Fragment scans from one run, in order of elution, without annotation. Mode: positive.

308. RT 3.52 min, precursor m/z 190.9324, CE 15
107.0504	100
128.9835	44
134.0555	29
150.9169	90
173.1157	73

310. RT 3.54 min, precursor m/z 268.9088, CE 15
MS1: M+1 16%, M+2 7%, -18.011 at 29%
73.0911	30
96.0745	28
115.0554	48
120.9531	39
130.0070	35
130.0627	46
132.9046	54
148.9221	35
156.0365	31
162.1607	31
164.9051	31
168.9287	57
173.8706	83
187.9550	31
192.8740	43
193.8755	94
198.9323	39
200.9223	48
211.2442	100
211.7904	50
215.1673	91
266.8245	46

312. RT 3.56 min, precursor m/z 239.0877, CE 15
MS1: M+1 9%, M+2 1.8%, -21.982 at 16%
83.0533	50
92.9478	38
100.0771	52
101.9130	42
116.0728	36
132.9037	100
132.9079	59
133.9180	28
135.9131	32
142.0378	41
149.9030	32
150.9175	50
153.9030	42
153.9187	35
168.9230	31
170.0295	29
170.0697	28
171.9113	36
197.2477	47
199.9016	41
211.1403	63
227.9025	29

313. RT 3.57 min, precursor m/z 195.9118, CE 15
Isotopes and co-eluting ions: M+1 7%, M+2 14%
72.9389	19
95.9821	33
95.9983	20
96.0818	32
107.0472	19
109.0519	23
113.0180	27
113.9620	100
115.9621	40
115.9761	32
120.9533	85
124.8994	23
159.9501	27
176.0660	19
189.0581	20

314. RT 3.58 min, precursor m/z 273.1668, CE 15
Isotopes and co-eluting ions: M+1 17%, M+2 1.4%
97.0790	24
111.8939	24
128.8687	12
131.9220	12
132.9020	21
134.8925	27
150.9174	12
155.8564	14
157.8965	12
164.0370	85
168.9292	12
172.8581	12
174.9314	16
180.0798	17
181.8204	22
201.9035	17
208.9754	26
236.0042	23
243.0842	29
253.1144	17
260.8147	57
273.1643	100

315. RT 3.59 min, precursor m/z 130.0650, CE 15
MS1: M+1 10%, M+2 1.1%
102.9551	69
116.1025	47
122.7811	100
130.0672	88

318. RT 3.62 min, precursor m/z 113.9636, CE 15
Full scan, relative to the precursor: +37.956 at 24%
52.0447	41
60.0055	51
67.8817	100
68.0151	56
72.8788	44
98.9594	38
99.0238	50
99.0761	56
99.8935	74
102.0436	41
104.0267	46
107.0689	38
110.1062	92
111.0775	77

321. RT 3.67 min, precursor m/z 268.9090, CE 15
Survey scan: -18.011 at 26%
58.9957	52
137.0431	41
140.8882	97
149.9070	44
165.9390	59
168.9302	47
176.9324	68
180.9227	56
182.9363	62
186.8874	47
187.0715	68
200.9426	71
203.8232	68
205.8623	44
210.8834	59
214.0912	44
216.8372	53
235.8276	44
253.1288	100
256.1720	44
266.7654	50

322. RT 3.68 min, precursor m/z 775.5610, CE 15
175.0655	33
205.0665	38
243.0764	33
316.1458	33
385.0253	37
412.2032	27
522.2523	28
541.2607	27
567.9541	67
594.0576	27
604.8160	46
651.2507	27
651.3221	29
667.8310	54
668.6327	31
684.2658	33
688.1285	38
701.7076	43
708.1661	38
720.8431	66
726.8527	29
773.0703	100

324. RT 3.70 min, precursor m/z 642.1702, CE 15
92.0462	40
120.0792	42
218.9692	40
245.0750	48
267.0035	53
352.3111	41
389.0864	47
445.7343	84
547.7975	64
551.2835	66
581.2971	37
594.2946	56
606.0718	83
606.3139	48
608.8058	40
612.7502	44
616.5634	46
623.4713	80
628.7979	100
634.5977	40
639.1931	48
639.8347	40

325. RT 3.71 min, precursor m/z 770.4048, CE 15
252.1276	38
313.2078	29
387.6557	35
457.1877	44
464.0304	30
479.1058	41
502.2265	28
555.6878	31
566.8118	31
587.3981	28
595.3189	29
601.8020	49
614.6248	30
638.3432	28
663.7250	40
666.3346	42
746.1315	63
755.1279	50
764.8257	50
766.7964	52
766.9219	29
770.4033	100

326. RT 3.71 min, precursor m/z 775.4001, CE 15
84.0442	16
102.0567	16
259.2476	24
323.7529	14
398.6861	28
418.0629	12
558.3268	13
560.2913	16
616.3050	19
624.8473	16
632.1338	34
650.8325	15
697.9969	14
712.3307	32
718.0642	14
718.8494	13
738.0977	17
750.3860	19
760.8685	15
768.6774	19
771.4125	20
775.3915	100

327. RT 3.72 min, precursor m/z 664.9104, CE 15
308.1325	26
319.1958	21
330.9316	37
352.1233	17
357.2194	28
451.7583	18
521.2740	25
522.4968	29
555.3517	38
571.8438	18
574.1090	35
576.2854	23
591.6384	23
594.7136	31
594.8250	20
613.9171	47
621.3613	19
632.1180	47
649.0452	40
652.8298	37
655.9210	61
661.3403	100

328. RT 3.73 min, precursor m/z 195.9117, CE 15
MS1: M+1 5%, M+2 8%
72.9380	62
107.9508	59
113.9652	91
115.9645	87
118.9203	77
132.9033	71
156.9717	53
167.0902	100
177.1003	97

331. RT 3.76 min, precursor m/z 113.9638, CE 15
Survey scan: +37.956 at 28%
54.6319	100

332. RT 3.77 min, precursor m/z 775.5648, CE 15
112.0420	30
197.1086	36
266.1105	31
302.2338	32
386.2677	49
484.2382	44
484.8588	30
608.6868	31
644.2965	36
665.0941	100
667.6479	34
693.8102	31
703.0206	57
713.5817	39
725.5979	62
754.1971	84
754.7122	50
769.3777	82
770.3897	61
772.7315	60
772.8968	58
775.5759	91

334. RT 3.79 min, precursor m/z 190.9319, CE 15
104.9561	31
107.0508	23
108.0524	48
115.9425	18
130.9216	17
135.0460	100
138.9650	24
149.0981	23
150.9114	18
153.9121	28
168.9273	17
175.1005	33
178.0301	18

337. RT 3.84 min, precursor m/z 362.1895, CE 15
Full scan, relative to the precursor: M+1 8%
84.0427	56
112.9236	71
134.0015	40
143.0966	53
148.9222	64
158.0390	80
160.0569	91
164.1427	98
198.0792	100
198.8307	76
203.0565	49
241.0166	49
255.1267	51
261.8176	96
270.3003	84
272.0876	69
291.1268	51
308.3755	80
322.8031	49
337.4059	44
352.2972	51
354.3909	64

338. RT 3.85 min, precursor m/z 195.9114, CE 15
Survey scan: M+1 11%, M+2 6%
72.9354	29
75.9350	42
83.0614	47
98.9596	29
107.0457	23
120.0958	48
120.9542	33
135.0429	30
138.9659	42
156.0468	100
156.8885	42
164.0854	38

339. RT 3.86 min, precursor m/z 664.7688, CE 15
72.0811	65
138.0671	100
309.1526	72
331.0739	44
365.7675	49
372.1245	54
428.1240	54
430.6756	81
437.3539	79
439.2779	86
444.9601	44
483.2014	49
493.7150	47
496.8857	47
503.4702	67
516.7636	49
525.6791	46
532.2341	56
547.6683	42
562.2786	61
562.7527	53
586.3116	60

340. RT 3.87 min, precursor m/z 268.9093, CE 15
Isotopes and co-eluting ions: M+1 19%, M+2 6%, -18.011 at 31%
113.9004	64
148.0063	49
149.9059	64
149.9101	60
155.8582	38
155.9848	36
157.0446	57
176.8976	38
186.8817	40
192.8697	36
192.9130	62
206.8232	34
208.8620	59
209.8676	64
209.9390	100
210.8803	30
228.8945	32
252.8366	40

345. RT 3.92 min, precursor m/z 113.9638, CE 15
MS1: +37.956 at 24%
71.5307	100
74.9366	56

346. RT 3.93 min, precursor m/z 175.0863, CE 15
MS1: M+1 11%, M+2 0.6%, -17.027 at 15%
96.9609	85
109.9984	81
116.9271	77
137.9996	100
142.0556	49
163.9401	36

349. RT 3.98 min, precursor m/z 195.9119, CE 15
83.0634	95
104.9602	54
108.0507	70
110.0701	41
113.9646	43
115.9645	100
120.1495	46
136.9297	51
142.9197	43
153.9098	46
157.8922	95

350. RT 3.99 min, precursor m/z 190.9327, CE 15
104.9604	26
107.0486	48
132.9040	100
132.9079	42
135.0473	24
148.8990	33
150.9132	36
151.9124	39
174.1867	34
176.8239	26

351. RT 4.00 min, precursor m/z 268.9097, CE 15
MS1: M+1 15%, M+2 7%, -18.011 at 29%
53.9380	27
112.9576	46
128.0191	100
133.0974	42
133.9057	37
139.8656	44
140.9921	32
149.9082	58
153.0011	53
153.0698	32
155.8574	66
167.9216	86
171.8659	27
186.8901	73
189.1004	31
192.8708	47
192.9103	42
196.8817	40
199.0712	36
208.8998	47
210.8776	29
220.8355	39

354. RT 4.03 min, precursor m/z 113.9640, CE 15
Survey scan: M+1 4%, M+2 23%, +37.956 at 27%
51.0422	70
53.0039	64
71.9198	35
71.9283	50
85.0935	62
85.9298	46
97.0461	43
103.0615	32
105.0343	100
109.8463	38

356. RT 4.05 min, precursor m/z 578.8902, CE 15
84.0824	23
110.0713	37
129.1023	77
140.0802	95
161.0589	31
164.0713	23
178.0856	23
234.1092	26
250.1212	28
269.1719	25
273.8795	36
278.2836	34
294.1426	31
394.1644	31
403.2652	23
444.1883	31
501.0102	36
522.2306	49
532.2749	61
551.5197	42
574.0205	65
574.5075	100

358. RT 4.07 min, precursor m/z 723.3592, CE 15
169.0987	47
258.1632	49
266.7320	23
268.1626	52
323.1249	27
368.2198	26
421.7380	32
493.1572	47
522.2075	24
556.2767	28
589.3452	79
631.3273	31
650.8245	24
667.0630	23
681.8541	58
687.6764	54
690.8721	34
714.3618	47
716.5566	60
718.8591	49
719.3599	33
723.3687	100

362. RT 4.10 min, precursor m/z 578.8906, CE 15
84.0816	88
129.1015	100
130.1040	39
150.9963	42
243.0670	58
285.1062	44
303.8085	43
378.7321	51
399.1696	50
402.1006	38
429.3584	42
430.0891	84
487.7122	75
501.9035	48
502.7346	54
511.6641	60
527.2034	55
543.7069	38
549.7714	69
554.4836	59
567.2323	41
575.2823	42

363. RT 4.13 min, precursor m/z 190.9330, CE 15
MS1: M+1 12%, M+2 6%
107.0487	35
119.0158	25
124.9605	43
146.0964	65
150.0440	32
161.0379	24
169.9440	100

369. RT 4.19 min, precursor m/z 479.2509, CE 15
102.0581	37
103.0547	54
120.0806	100
144.0828	34
154.0616	34
160.1244	69
169.0561	34
208.1078	36
216.8298	47
231.1352	40
240.1329	49
260.1167	47
286.1459	60
289.8554	63
306.1500	47
363.0464	47
381.0729	47
393.1588	36
393.6866	37
397.2149	46
419.2221	73
432.2219	54

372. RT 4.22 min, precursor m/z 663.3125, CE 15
120.0798	71
120.0834	59
223.0690	46
243.1372	44
251.1014	96
265.7977	46
276.1309	49
333.2921	50
346.0572	57
383.6953	43
448.7025	40
457.2231	48
508.2821	44
508.6677	57
547.6313	43
579.2422	100
588.7993	43
611.2629	56
618.2996	40
620.2643	45
629.2830	51
649.1295	64

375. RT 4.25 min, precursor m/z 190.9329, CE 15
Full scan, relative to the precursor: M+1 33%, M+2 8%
72.9371	21
107.0472	100
132.9059	23
134.9026	19
153.9108	26
178.0507	27

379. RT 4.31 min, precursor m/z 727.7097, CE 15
84.0821	27
110.0718	70
129.1022	76
159.0905	48
220.1097	47
237.1356	25
238.1355	23
350.2106	29
470.2434	24
483.2488	35
497.7663	25
506.7717	23
568.3146	40
611.8190	34
626.6635	32
660.3591	25
683.7085	30
695.0266	33
696.8739	48
725.3733	23
727.7023	33
727.7120	100

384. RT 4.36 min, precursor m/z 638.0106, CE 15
130.1098	36
198.1172	33
270.1445	24
301.8924	25
396.9258	40
400.7408	42
417.5129	29
421.1458	32
483.4226	36
498.2592	27
536.9683	30
546.2811	27
554.3479	25
556.2771	27
564.2861	42
615.4976	48
623.6724	26
627.3525	34
632.6570	35
632.6682	30
638.0035	100
638.0181	73

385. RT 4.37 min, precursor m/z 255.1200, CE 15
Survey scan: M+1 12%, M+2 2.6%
96.9614	38
112.9972	36
116.0352	32
118.9204	31
127.8675	56
132.9060	37
134.9033	27
137.1149	29
139.8647	39
141.0903	47
149.9028	30
151.0081	27
151.9141	62
154.9139	34
166.8752	31
167.9138	100
193.0489	64
198.9266	30
198.9319	84
204.2167	36
227.2082	30
246.9463	48

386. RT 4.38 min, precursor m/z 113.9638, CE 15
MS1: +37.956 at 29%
74.8619	100

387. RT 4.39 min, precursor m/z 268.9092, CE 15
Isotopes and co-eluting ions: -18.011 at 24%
55.0234	29
81.0008	27
81.0697	39
89.9084	40
113.9778	29
119.0167	34
132.9034	53
153.0228	67
154.0725	72
156.9790	34
172.8602	52
174.1269	29
176.8977	44
179.0377	29
191.0348	34
192.8722	31
195.0326	53
209.0500	100
210.0532	64
210.8840	34
211.8876	32
256.7928	36

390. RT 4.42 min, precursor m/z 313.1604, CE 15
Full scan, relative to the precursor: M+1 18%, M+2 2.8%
79.0562	7
112.0106	5
140.1151	4
167.0343	4
179.0358	5
191.0355	4
195.0306	7
197.9626	7
202.8541	4
209.0621	5
213.0427	6
227.0582	4
228.8934	4
233.2065	5
243.1548	6
252.7313	4
255.0391	5
295.1551	5
299.2610	5
305.7332	5
308.9859	5
313.1603	100

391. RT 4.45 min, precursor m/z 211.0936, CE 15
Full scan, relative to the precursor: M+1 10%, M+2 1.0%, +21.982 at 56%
93.9494	84
96.9622	97
128.9871	74
130.9428	38
157.1152	49
167.0366	56
169.9035	44
174.0100	56
179.9132	90
180.9270	44
185.1063	100
194.0952	49

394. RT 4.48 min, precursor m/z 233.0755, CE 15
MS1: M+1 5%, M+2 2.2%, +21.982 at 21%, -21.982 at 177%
72.9379	18
87.0317	30
122.0026	32
130.9629	21
131.0900	23
132.9034	38
132.9084	59
132.9899	20
133.1227	23
133.9010	35
134.8936	25
135.9768	30
149.0610	74
149.9059	18
150.9212	30
153.0218	20
162.1022	25
167.9234	55
174.1237	22
189.0493	28
199.1883	27
233.0758	100

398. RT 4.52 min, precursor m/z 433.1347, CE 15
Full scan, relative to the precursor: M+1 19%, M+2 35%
70.0285	36
156.9780	48
158.9777	88
168.9928	43
173.0081	48
174.9905	58
192.8880	100
196.1170	36
212.9876	33
229.0163	33
231.0548	35
237.1003	35
249.0457	45
269.8249	55
293.8286	33
296.8302	51
302.7485	32
309.0314	70
331.6578	48
335.9714	41
351.9514	38
357.8100	51

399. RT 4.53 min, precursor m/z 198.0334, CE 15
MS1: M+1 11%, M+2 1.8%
55.9344	19
72.9379	71
96.9622	18
109.9834	22
117.9606	18
118.9443	27
138.9511	100
141.9609	27
154.9075	35
176.8998	40

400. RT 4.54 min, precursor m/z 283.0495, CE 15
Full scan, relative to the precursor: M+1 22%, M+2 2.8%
95.9679	28
106.0629	20
109.9798	27
113.9758	53
127.9566	22
128.9919	26
134.0964	82
139.9533	29
153.0038	44
156.9784	50
172.8632	19
175.7949	24
176.9958	19
182.9185	19
189.8645	20
207.8765	21
208.8682	32
209.8746	100
211.0540	29
223.8923	22
227.8860	21
231.8357	27

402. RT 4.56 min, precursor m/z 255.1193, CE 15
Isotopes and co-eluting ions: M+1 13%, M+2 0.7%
68.0340	47
84.0624	83
96.0648	62
100.8876	50
113.0450	57
114.9713	88
120.8628	57
126.9572	50
139.8707	88
145.9712	50
149.9054	97
151.0223	74
171.7932	74
173.8758	47
174.0922	57
187.8712	100
198.9257	55
198.9340	48
202.8612	78
205.8823	90
231.0627	100
245.9940	71

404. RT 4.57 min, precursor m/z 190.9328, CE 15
81.0589	100
103.9576	25
107.0466	61
107.0518	24
109.9714	30
126.0325	43
130.9113	24
135.0431	30
136.0507	43
151.0555	57
152.9064	33
161.8728	22
176.1793	24

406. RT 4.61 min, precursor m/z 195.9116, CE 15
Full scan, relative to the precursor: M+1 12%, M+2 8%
73.9492	24
110.0636	31
114.9333	24
114.9671	90
120.9532	45
125.1322	34
126.9030	30
138.9642	100
139.0064	26
143.0006	24
165.0683	50
183.0813	34

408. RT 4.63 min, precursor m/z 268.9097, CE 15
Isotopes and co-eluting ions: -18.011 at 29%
59.0317	42
74.9057	41
119.0162	100
120.8660	29
129.8797	28
149.1545	27
149.9072	29
151.9370	76
153.1801	80
155.8590	39
171.0589	41
181.1788	30
185.8836	37
191.9359	33
192.0629	29
193.1612	29
198.9271	32
214.1535	32
214.9896	33
223.8316	47
235.7920	80
236.8009	28

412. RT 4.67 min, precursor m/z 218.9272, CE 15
109.0092	30
116.9315	59
118.9212	83
118.9245	42
120.9453	35
120.9549	78
128.0673	37
130.9279	33
132.9050	31
132.9387	50
136.9323	100
145.0297	35
176.0687	26
188.9340	31
189.0712	44
217.0808	36
217.0902	43

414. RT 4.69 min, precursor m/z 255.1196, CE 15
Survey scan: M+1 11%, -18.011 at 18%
52.9751	29
73.9786	29
82.9260	36
99.0475	40
115.9645	80
124.9459	43
147.1594	36
147.9848	54
161.0967	35
177.1768	34
180.8910	39
180.9200	96
183.0891	47
189.8617	52
198.9310	100
199.1327	35
206.0490	43
237.8952	36
247.0379	75
249.2866	30
250.1576	39
255.1215	36

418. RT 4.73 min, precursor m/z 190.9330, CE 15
67.0231	29
80.9654	39
89.0387	33
107.0468	61
107.0509	100
113.9532	64
132.9059	35
134.9444	70
135.0464	39
136.0267	60
150.9150	31

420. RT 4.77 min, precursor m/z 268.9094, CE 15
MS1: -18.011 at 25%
66.9577	38
98.9739	40
139.8628	73
143.0340	100
148.9898	42
155.8615	48
157.8876	55
160.1131	42
167.8719	55
173.8758	55
182.9364	65
184.2361	52
189.8636	50
191.0390	60
210.8753	48
211.9941	40
230.2813	39
231.1760	48
232.8660	40
251.0874	89
260.1875	48
264.0579	53

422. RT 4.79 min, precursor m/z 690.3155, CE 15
163.0497	100
178.1161	49
208.0730	69
226.1170	40
308.1298	41
373.8893	46
407.2719	70
410.2529	39
433.2309	61
442.8406	50
456.7129	50
503.0011	50
534.2576	73
536.2217	87
549.7093	56
555.1115	46
558.6329	50
606.8034	70
609.6979	43
618.2681	50
633.7989	47
635.9218	40

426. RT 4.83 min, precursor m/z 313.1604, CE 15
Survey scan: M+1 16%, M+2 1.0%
82.0393	43
82.9195	63
116.0269	49
143.9318	40
178.9176	24
209.8721	55
212.8700	25
212.8797	43
226.2041	29
231.2168	29
238.8836	26
239.7588	46
249.2052	36
252.8955	42
270.9102	28
273.8114	55
298.2873	26
302.9725	34
303.2482	30
309.7934	28
313.1562	100
313.1644	86

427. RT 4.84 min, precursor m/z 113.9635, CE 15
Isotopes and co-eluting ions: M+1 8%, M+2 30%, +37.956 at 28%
61.3932	100

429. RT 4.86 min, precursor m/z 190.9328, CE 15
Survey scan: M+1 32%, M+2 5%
91.0537	19
107.0523	84
107.9877	23
108.9520	40
132.9032	100
132.9081	14
135.0443	19
142.0763	48
150.9135	67
167.9162	25
168.9259	28

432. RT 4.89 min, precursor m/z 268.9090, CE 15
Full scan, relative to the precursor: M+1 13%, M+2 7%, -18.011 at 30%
57.0085	48
72.0290	59
75.8893	72
81.0972	56
110.0097	70
114.9452	89
117.9039	70
146.9152	67
149.9060	78
153.8618	52
157.8906	80
166.0437	49
185.1086	100
202.0116	85
208.8708	78
211.8795	89
225.2591	46
226.0294	61
226.9113	59
234.9706	46
248.9420	52
252.2386	67

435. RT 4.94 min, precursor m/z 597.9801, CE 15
165.8354	61
180.0860	100
215.1417	35
239.1137	76
289.1487	50
332.7809	46
383.0331	37
386.1131	37
390.8103	48
397.2243	65
407.7294	41
423.7531	48
431.7274	43
432.4397	43
471.2198	46
487.8849	59
505.0700	48
518.3274	41
521.7335	41
555.3760	59
559.4886	48
579.7736	54

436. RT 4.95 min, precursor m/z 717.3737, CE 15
129.0634	43
169.0599	74
173.1302	100
197.1227	21
211.0957	21
222.0817	30
300.1848	32
388.2216	22
481.6974	41
536.5447	20
540.6920	24
618.0014	43
619.2981	66
640.8504	25
648.8817	24
670.6786	24

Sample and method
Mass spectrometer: Waters SYNAPT G2-S
